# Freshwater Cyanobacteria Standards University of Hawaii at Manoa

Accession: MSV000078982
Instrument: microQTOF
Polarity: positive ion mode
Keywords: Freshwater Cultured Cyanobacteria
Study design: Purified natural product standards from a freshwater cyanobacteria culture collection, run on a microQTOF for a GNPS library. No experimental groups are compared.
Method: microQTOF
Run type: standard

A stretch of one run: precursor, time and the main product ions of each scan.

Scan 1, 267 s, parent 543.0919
# m/z  Abund [%]
541.3445  100
543.0911  46
540.3606  18
266.8282  17
478.2190  17
236.1523  14
382.7939  14
260.8953  13
461.1035  13
463.1590  13
269.0089  12
275.1598  12
454.3256  12
243.0591  12
402.0240  12
465.2191  12
338.9776  11
459.2164  11
301.2106  11
322.8148  11
457.8514  11
541.2098  11

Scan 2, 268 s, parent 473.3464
# m/z  Abund [%]
473.3442  100
311.1223  6
464.7242  5
389.2187  4
393.1270  4
228.9881  4
215.0376  4
309.1614  4
455.8622  3
229.9924  3
248.9276  3
390.2884  2
408.2983  2
357.9674  2
273.1544  2
471.2053  2
268.8312  2
394.0248  2
400.0326  2
390.8679  1
48.9263  1
470.6520  1

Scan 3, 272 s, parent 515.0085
# m/z  Abund [%]
269.0038  100
270.0070  36
266.8946  23
307.9857  22
392.9879  18
348.8958  15
480.1307  15
509.2634  14
187.0020  14
373.8793  14
404.9819  12
266.9802  11
282.9328  11
353.1475  11
513.1115  11
369.0510  11
418.2504  10
271.0095  9
432.9921  9
365.1062  8
512.3257  8
269.8145  6

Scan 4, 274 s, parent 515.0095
# m/z  Abund [%]
269.0058  100
270.0030  24
186.9969  17
431.7991  9
349.1826  8
394.0755  8
472.1744  8
328.1508  8
429.2464  8
272.9333  7
351.1737  6
355.1147  6
512.3320  6
282.1185  6
479.2651  6
513.3569  6
184.8812  5
213.2559  5
454.0131  5
269.3122  5
266.9164  4

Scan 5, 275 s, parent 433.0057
# m/z  Abund [%]
268.9960  100
312.3032  81
334.2761  65
270.0001  60
332.9371  60
349.2361  60
184.8898  58
215.1871  53
272.9017  44
227.1783  33
302.8723  33
430.3300  30
431.2694  30
413.2853  26
258.2661  14
430.9650  12

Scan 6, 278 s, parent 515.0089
# m/z  Abund [%]
269.0015  100
187.0002  44
266.8874  33
270.0030  20
266.9740  16
346.7915  15
271.0250  12
410.8397  12
268.1209  12
344.3623  11
424.1768  11
188.0320  11
263.9932  11
511.1129  11
416.8567  10
489.1962  10
511.3513  10
354.2504  9
513.4147  9
184.8898  9
471.2468  9
275.1281  8

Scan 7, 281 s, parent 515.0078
# m/z  Abund [%]
269.0014  100
270.0135  11
513.1309  10
86.9058  9
483.3206  9
471.2745  9
184.8898  9
444.4073  8
239.0706  7
292.9705  7
366.3253  7
430.9915  7
512.2454  7
186.8887  6
233.0670  6
266.8907  6
413.0780  6
512.3530  6
245.8396  6
436.9805  5
513.3491  5
268.7162  5

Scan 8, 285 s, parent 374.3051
# m/z  Abund [%]
374.3050  100
371.1725  15
268.9984  11
332.1118  11
315.1076  9
372.3004  4
249.8235  3
318.1475  3

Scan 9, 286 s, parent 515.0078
# m/z  Abund [%]
269.0027  100
435.0771  17
269.9984  16
513.3517  13
349.1816  12
184.8898  11
282.2042  11
512.8227  11
266.8803  11
255.7318  11
351.1378  10
478.2329  10
481.3326  10
273.1755  9
350.9826  9
271.1354  8
266.9844  7
357.1598  7
187.0020  6
269.7517  6
347.8607  5
414.0761  4

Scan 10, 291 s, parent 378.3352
# m/z  Abund [%]
378.3357  100
238.0467  17
301.1995  15
376.3237  12
346.1982  10
217.1177  9
300.1826  8
375.3787  8
375.1746  7
376.1383  5

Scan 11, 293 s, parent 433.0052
# m/z  Abund [%]
269.0005  100
349.1924  19
186.8974  15
224.8878  15
317.2158  15
260.1030  15
354.2744  15
395.2658  15
353.2848  14
430.4226  14
281.1023  5

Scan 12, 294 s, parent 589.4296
# m/z  Abund [%]
589.4301  100
587.5502  32
511.1351  3
320.9849  1
334.2294  1
547.3368  1
